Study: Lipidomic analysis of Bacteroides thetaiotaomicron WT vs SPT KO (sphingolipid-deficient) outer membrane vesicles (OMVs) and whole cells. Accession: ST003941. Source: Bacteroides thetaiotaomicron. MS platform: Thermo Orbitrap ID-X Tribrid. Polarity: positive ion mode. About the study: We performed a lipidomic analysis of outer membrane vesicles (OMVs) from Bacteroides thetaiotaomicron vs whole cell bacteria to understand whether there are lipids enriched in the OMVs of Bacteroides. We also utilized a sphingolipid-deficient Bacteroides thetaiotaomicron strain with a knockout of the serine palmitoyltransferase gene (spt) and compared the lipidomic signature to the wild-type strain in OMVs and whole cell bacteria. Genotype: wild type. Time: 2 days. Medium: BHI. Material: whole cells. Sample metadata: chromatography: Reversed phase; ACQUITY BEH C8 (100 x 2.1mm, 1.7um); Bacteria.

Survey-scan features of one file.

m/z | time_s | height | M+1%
719.978 | 491 | 2.6e5 | 69
1372.471 | 491 | 2.6e5 | 97
1386.101 | 491 | 2.6e5 | 64
716.970 | 491 | 2.2e5 | 45
726.973 | 491 | 2.0e5 | 62
681.577 | 491 | 1.8e5 | -
791.522 | 491 | 1.8e5 | -
1383.462 | 491 | 1.8e5 | 134
1379.521 | 491 | 1.6e5 | -
1059.704 | 491 | 1.5e5 | 66
1044.270 | 491 | 1.4e5 | 121
1048.712 | 491 | 1.3e5 | 139
1055.762 | 491 | 1.2e5 | -
1062.711 | 491 | 1.1e5 | 177
1357.540 | 491 | 1.1e5 | -
1401.001 | 491 | 1.0e5 | 87
723.519 | 491 | 8.8e4 | -
692.559 | 491 | 8.0e4 | -
1043.736 | 491 | 7.8e4 | 159
1394.453 | 491 | 7.7e4 | 137
731.501 | 492 | 5.6e5 | 35
547.433 | 492 | 4.0e5 | 44
712.528 | 492 | 1.8e5 | 78
590.512 | 492 | 1.4e5 | -
1066.753 | 492 | 1.3e5 | -
366.254 | 492 | 1.2e5 | -
753.973 | 492 | 1.2e5 | -
550.519 | 492 | 1.6e5 | -
737.964 | 492 | 1.5e5 | 93
1318.062 | 492 | 1.3e5 | 74
1247.025 | 492 | 1.1e5 | 115
592.425 | 492 | 1.3e5 | -
628.459 | 492 | 8.8e4 | -
723.433 | 493 | 3.7e5 | 86
832.396 | 493 | 3.4e5 | -
1200.967 | 493 | 1.9e5 | -
765.434 | 493 | 1.9e5 | -
312.253 | 493 | 1.6e5 | -
1130.934 | 493 | 1.4e5 | -
739.441 | 493 | 1.4e5 | -
